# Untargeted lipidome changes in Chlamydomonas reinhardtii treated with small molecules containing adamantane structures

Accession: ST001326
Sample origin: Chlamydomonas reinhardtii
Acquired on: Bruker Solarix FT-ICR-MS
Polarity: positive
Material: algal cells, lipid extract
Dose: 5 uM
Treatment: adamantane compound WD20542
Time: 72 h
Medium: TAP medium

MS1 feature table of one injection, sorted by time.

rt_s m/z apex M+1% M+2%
3252 764.737 1.9e6 - -
3254 1945.019 2.8e6 - -
3254 646.205 2.7e6 - -
3254 645.738 2.1e6 - -
3254 646.671 2.1e6 - -
3255 646.120 1.9e6 - -
3257 646.150 2.8e6 - -
3261 1936.617 5.5e6 - -
3268 646.329 2.2e6 - -
3269 1932.461 5.0e6 - -
3271 1924.156 3.1e6 - -
3271 646.252 2.3e6 39 -
3273 1936.602 5.6e6 - -
3273 1928.271 4.2e6 - -
3274 645.853 2.0e6 - -
3274 646.787 2.0e6 - -
3275 646.688 2.0e6 - -
3276 1928.294 4.3e6 - -
3276 646.727 2.2e6 - -
3277 1940.796 4.5e6 - -
3279 1936.626 5.7e6 - -
3286 1932.441 5.0e6 - -
3286 646.059 2.5e6 - -
3288 646.567 1.9e6 - -
3288 646.159 2.1e6 - -
3292 646.053 2.2e6 - -
3298 646.578 1.9e6 - -
3298 1924.142 3.0e6 - -
3302 646.048 2.0e6 - -
3304 1936.651 5.6e6 - -
3304 646.122 1.9e6 - -
3304 646.087 2.7e6 56 -
3306 1932.476 5.1e6 - -
3307 1928.320 4.1e6 - -
3311 1928.302 4.2e6 - -
3312 1940.822 4.6e6 - -
3316 1932.455 5.1e6 - -
3316 1945.032 2.9e6 - -
3318 646.288 2.2e6 - -
3319 1932.427 5.0e6 - -
3324 1940.789 4.6e6 - -
3326 1936.593 5.6e6 - -
3328 1932.411 5.1e6 - -
3334 1928.288 4.2e6 - -
3336 1945.028 2.9e6 - -
3338 1932.445 5.0e6 - -
3339 1936.587 5.8e6 - -
3339 1940.781 4.6e6 - -
3339 1928.256 4.4e6 - -
3340 646.477 1.8e6 - -
3342 1924.107 2.9e6 - -
3344 646.354 2.4e6 - -
3349 645.847 1.8e6 - -
3350 1944.995 2.9e6 - -
3351 1924.120 2.9e6 - -
3353 646.216 2.3e6 - -
3358 646.293 2.4e6 - -
3358 646.762 1.8e6 - -
3359 765.301 1.9e6 - -
3360 1940.824 4.7e6 - -
3363 1932.453 5.1e6 - -
3365 646.372 2.0e6 - -
3367 646.429 2.1e6 - -
3368 645.943 2.2e6 - -
3368 1924.139 3.0e6 - -
3368 646.890 2.2e6 - -
3374 645.988 1.8e6 - -
3377 646.356 2.7e6 - -
3377 646.821 2.1e6 - -
3378 646.419 2.0e6 - -
3380 646.511 1.8e6 - -
3384 646.938 2.2e6 - -
3384 646.005 2.1e6 - -
3385 645.957 2.3e6 - -
3385 646.889 2.1e6 - -
3387 1932.431 5.1e6 - -
3388 646.522 1.8e6 - -
3392 646.950 2.0e6 - -
3394 646.507 2.2e6 - -
3395 646.448 2.4e6 - -
3398 1936.615 5.7e6 - -
3398 1940.803 4.6e6 - -
3399 1928.279 4.4e6 - -
3405 1945.023 3.0e6 - -
3414 647.056 2.0e6 - -
3414 646.649 2.0e6 - -
3415 1945.006 3.1e6 - -
3415 646.585 2.4e6 - -
3418 1932.405 5.2e6 - -
3418 1928.246 4.3e6 - -
3420 1924.106 3.0e6 - -
3426 645.946 1.8e6 - -
3427 646.443 2.6e6 - -
3429 645.978 2.1e6 - -
3432 1940.797 4.7e6 - -
3434 646.460 2.3e6 - -
3438 646.430 2.6e6 - -
3442 1932.427 5.2e6 - -
3445 1936.603 5.7e6 - -
3447 645.955 1.9e6 - -
3448 646.372 2.2e6 - -
3448 646.410 1.9e6 - -
3462 1924.126 2.9e6 - -
3464 646.522 2.2e6 - -
3465 1936.598 5.7e6 - -
3468 1928.264 4.3e6 - -
3469 646.597 1.9e6 - -
3472 1945.034 2.9e6 - -
3478 1936.630 5.8e6 - -
3478 1932.458 5.1e6 - -
3479 646.441 2.7e6 - -
3485 1924.194 3.0e6 - -
3486 1940.862 4.6e6 - -
3487 1928.333 4.3e6 - -
3489 1936.668 5.7e6 - -
3489 646.386 2.5e6 - -
3491 1945.074 2.9e6 - -
3491 646.763 2.0e6 - -
3492 646.298 2.7e6 - -
3492 645.834 1.8e6 - -
3493 1932.492 5.4e6 - -
3494 645.876 2.2e6 - -
3495 646.369 2.9e6 - -
3497 1924.160 2.9e6 - -
3501 646.555 1.8e6 53 -
3503 1932.487 5.0e6 - -
3503 1940.855 4.5e6 - -
3503 646.543 2.0e6 - -
3504 1945.067 2.9e6 - -
3508 646.099 1.8e6 - -
3509 1932.522 5.2e6 - -
3509 647.035 1.9e6 - -
3509 1936.697 5.7e6 - -
3509 646.586 2.6e6 - -
3510 1924.228 2.9e6 - -
3511 646.520 2.1e6 - -
3513 646.047 1.9e6 - -
3526 1936.662 5.8e6 - -
3536 1924.195 3.0e6 - -
3537 1940.853 4.7e6 - -
3551 1945.062 3.0e6 - -
3552 646.728 2.6e6 - -
3552 647.192 2.0e6 - -
3555 646.738 2.2e6 - -
3557 1945.076 3.0e6 - -
3560 1928.305 4.4e6 - -
3562 1924.168 3.0e6 - -
3563 646.703 2.7e6 - -
3563 647.169 2.2e6 - -
3565 1940.828 4.8e6 - -
3567 1932.461 5.3e6 - -
3574 647.172 2.1e6 - -
3575 646.658 2.4e6 - -
3575 646.193 1.8e6 - -
3580 1924.221 2.9e6 - -
3581 1940.877 4.6e6 - -
3585 1932.513 5.3e6 - -
3585 1936.686 5.6e6 - -
3589 646.900 2.0e6 - -
